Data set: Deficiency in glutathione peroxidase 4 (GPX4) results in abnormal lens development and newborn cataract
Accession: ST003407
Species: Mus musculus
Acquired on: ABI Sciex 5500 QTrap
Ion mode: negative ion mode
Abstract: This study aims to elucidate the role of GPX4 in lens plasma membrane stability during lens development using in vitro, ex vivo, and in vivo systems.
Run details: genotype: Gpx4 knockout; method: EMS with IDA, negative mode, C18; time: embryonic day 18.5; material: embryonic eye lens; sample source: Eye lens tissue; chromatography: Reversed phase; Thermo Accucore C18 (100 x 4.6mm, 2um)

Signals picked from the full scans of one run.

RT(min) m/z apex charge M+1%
1.73 299.0 1.4e7 - -
2.22 221.3 1.4e7 - -
2.24 281.3 2.0e7 - -
2.26 473.3 9.0e7 1 31
2.31 201.9 7.5e6 - -
4.60 357.3 4.0e6 - -
4.75 473.3 2.6e7 - -
4.75 474.3 1.6e7 - -
5.10 255.3 1.4e7 - -
5.10 473.4 6.0e6 - -
5.16 300.3 1.8e7 - -
5.21 299.3 3.9e7 - -
6.56 667.4 1.9e7 - -
6.61 255.4 4.4e7 - -
6.71 312.4 1.3e7 - -
6.83 275.1 7.0e6 - -
7.26 303.4 2.5e7 - -
7.83 255.3 1.4e7 - -
8.42 368.3 8.0e6 - -
8.87 427.2 1.6e7 - -
8.88 428.2 1.7e7 - -
8.91 359.2 3.0e7 - -
8.91 360.2 1.4e7 - -
8.97 427.3 1.2e7 - -
9.30 267.2 1.4e7 - -
9.30 249.2 1.2e7 - -
9.31 283.3 1.6e7 - -
9.45 312.4 1.1e7 - -
9.84 313.4 2.0e7 - -
9.90 312.4 7.6e7 - -
10.22 312.5 1.6e7 - -
10.47 884.5 8.5e6 - -
11.46 885.5 4.0e7 1 85
11.53 788.5 5.0e6 - -
11.56 762.5 9.0e6 - -
11.82 690.6 3.3e7 - -
11.83 688.7 2.0e7 - -
11.83 687.6 9.5e6 - -
11.85 716.5 5.4e7 1 49
11.87 691.6 1.6e7 - -
11.88 255.3 1.2e7 - -
11.89 742.6 2.4e7 - -
11.89 253.3 1.2e7 - -
11.92 714.6 1.1e7 - -
12.09 320.4 3.6e7 - -
12.09 590.3 2.6e7 - -
12.14 748.6 8.6e7 1 35
12.14 772.6 7.6e7 1 56
12.14 798.6 5.8e7 - -
12.14 775.7 2.2e7 - -
12.14 742.6 1.8e7 - -
12.14 723.6 1.4e7 - -
12.14 740.6 1.4e7 - -
12.15 790.5 1.4e7 - -
12.16 816.6 4.7e7 1 76
12.16 255.3 2.8e7 - -
12.17 281.2 1.2e7 - -
12.20 217.2 1.7e7 - -
12.26 215.2 5.0e6 - -
12.30 766.4 3.6e7 - -
12.30 742.6 3.1e7 - -
12.30 716.6 3.1e7 - -
12.30 205.3 1.2e7 - -
12.38 743.6 1.9e7 - -
12.38 283.2 8.5e6 - -
12.42 255.3 1.8e7 - -
12.43 717.5 1.2e7 - -
12.43 767.7 1.0e7 - -
12.48 742.5 2.5e7 - -
12.49 646.6 1.0e7 - -
12.53 766.6 8.0e6 - -
12.54 726.6 1.4e7 - -
12.60 750.6 2.2e7 - -
12.63 743.6 1.0e7 - -
12.67 700.6 2.8e7 - -
12.76 727.6 7.0e6 - -
12.81 726.6 1.6e7 - -
12.84 700.6 1.4e7 - -
13.04 716.5 2.0e7 - -
13.05 728.5 1.5e7 - -
13.06 726.4 2.2e7 - -
13.06 700.6 1.6e7 - -
13.09 742.5 1.6e7 - -
13.11 794.5 1.4e7 - -
13.12 744.6 7.2e7 - -
13.12 719.6 1.8e7 - -
13.12 746.6 1.2e7 - -
13.15 770.5 2.1e7 - -
13.17 718.6 5.4e7 - -
13.26 745.6 2.6e7 - -
13.31 720.7 2.5e7 - -
13.31 716.5 7.0e6 - -
13.32 719.5 2.9e7 - -
13.36 205.1 7.0e6 - -
13.49 745.6 1.8e7 - -
13.53 770.7 8.0e6 - -
13.66 719.5 4.0e7 - -
13.72 745.6 2.0e7 - -
13.73 229.1 4.5e6 - -
13.75 718.6 2.6e7 - -
13.87 746.6 8.0e6 - -
14.00 744.5 1.9e7 - -
14.05 718.6 2.8e7 - -
14.13 239.2 1.7e7 - -
14.14 719.6 7.5e6 - -
14.18 718.6 2.6e7 - -
14.21 746.5 1.8e7 - -
14.23 744.6 2.0e7 - -
14.35 773.6 1.6e7 - -
14.35 239.2 1.2e7 - -
14.41 772.6 2.0e7 - -
14.45 281.2 3.0e6 - -
14.46 718.6 3.4e7 - -
14.46 746.5 2.0e7 1 62
14.63 718.5 1.2e7 - -
14.65 744.6 1.6e7 - -
14.66 797.7 6.0e6 - -
14.75 744.6 1.4e7 - -
14.79 746.6 1.2e7 - -
14.84 797.6 9.0e6 - -
14.87 239.2 7.5e6 - -
14.98 746.7 2.2e7 - -
15.04 772.6 1.3e7 - -
15.97 217.0 7.5e6 - -
15.99 744.6 4.0e6 - -
16.06 305.2 4.5e6 - -
16.54 245.3 5.0e6 - -
16.62 239.1 9.0e6 - -
16.86 249.1 1.2e7 - -
17.19 361.0 7.5e6 - -
17.21 219.0 7.0e6 - -
